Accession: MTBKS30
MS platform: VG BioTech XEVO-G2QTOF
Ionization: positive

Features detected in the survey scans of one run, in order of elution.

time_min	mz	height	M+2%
11.02	249.258	3.7e2	-
11.02	354.406	3.3e2	-
11.02	635.419	3.0e2	-
11.02	297.245	5.7e2	-
11.02	526.431	4.2e2	-
11.03	255.231	5.2e2	-
11.03	153.129	4.5e2	-
11.03	658.509	3.7e2	-
11.03	235.176	3.0e2	-
11.03	236.143	4.7e2	-
11.03	377.318	4.6e2	-
11.03	482.402	4.2e2	-
11.03	268.086	3.8e2	-
11.03	254.156	3.4e2	-
11.04	377.331	5.4e2	-
11.04	282.247	4.1e2	-
11.04	570.457	3.1e2	-
11.04	459.321	4.0e2	-
11.04	609.297	3.3e2	-
11.04	136.020	3.3e2	-
11.05	254.152	3.3e2	-
11.05	503.336	4.0e2	-
11.05	459.307	3.3e2	-
11.05	153.127	3.5e2	-
11.05	171.145	6.1e2	-
11.05	315.253	5.1e2	-
11.05	563.188	4.2e2	-
11.05	170.093	3.9e2	-
11.05	614.485	3.0e2	-
11.06	268.087	4.5e2	-
11.06	235.180	4.4e2	-
11.06	240.154	4.4e2	-
11.06	354.335	3.5e2	-
11.06	343.222	3.2e2	-
11.06	191.959	3.1e2	-
11.06	279.229	4.8e2	-
11.06	268.275	3.7e2	-
11.06	241.178	3.2e2	-
11.06	200.163	4.4e2	-
11.06	170.099	3.0e2	-
11.06	136.022	2.9e2	-
11.06	181.122	3.2e2	-
11.06	236.141	3.8e2	-
11.06	185.116	3.2e2	-
11.07	547.362	3.2e2	-
11.07	255.233	4.6e2	-
11.07	235.179	4.1e2	-
11.07	187.125	3.9e2	-
11.07	377.329	3.5e2	-
11.07	525.225	3.0e2	-
11.07	293.202	3.7e2	-
11.07	170.095	4.1e2	-
11.07	421.348	3.1e2	-
11.08	225.168	7.2e2	-
11.08	100.075	3.8e2	-
11.08	153.135	7.1e2	-
11.08	391.287	4.4e2	-
11.08	315.257	3.1e2	-
11.08	142.097	4.3e2	-
11.08	284.270	3.8e2	-
11.08	251.184	3.1e2	-
11.09	149.023	6.2e2	-
11.09	184.985	3.3e2	-
11.09	354.411	3.3e2	-
11.09	236.143	5.9e2	-
11.09	255.229	4.0e2	-
11.09	254.157	3.7e2	-
11.09	268.275	3.5e2	-
11.09	623.279	5.7e2	-
11.09	153.140	4.8e2	-
11.09	130.159	4.1e2	-
11.10	268.084	3.1e2	-
11.10	235.182	5.0e2	-
11.10	279.231	3.8e2	-
11.10	255.235	2.9e2	-
11.10	146.980	7.3e2	-
11.10	297.241	4.5e2	-
11.10	391.287	3.5e2	-
11.10	189.959	3.2e2	-
11.10	377.227	3.5e2	-
11.10	280.263	3.6e2	-
11.10	315.250	3.3e2	-
11.10	289.141	3.0e2	-
11.11	293.213	3.5e2	-
11.11	171.146	6.8e2	-
11.11	240.158	5.4e2	-
11.11	235.179	4.8e2	-
11.11	297.246	3.4e2	-
11.11	611.328	3.2e2	-
11.11	339.251	3.0e2	-
11.11	236.148	3.9e2	-
11.11	459.315	3.3e2	-
11.11	155.104	3.0e2	-
11.11	251.188	4.0e2	-
11.11	187.131	3.2e2	-
11.12	247.242	6.7e2	-
11.12	371.100	4.6e2	-
11.12	279.232	5.4e2	-
11.12	293.208	3.1e2	-
11.12	172.132	3.1e2	-
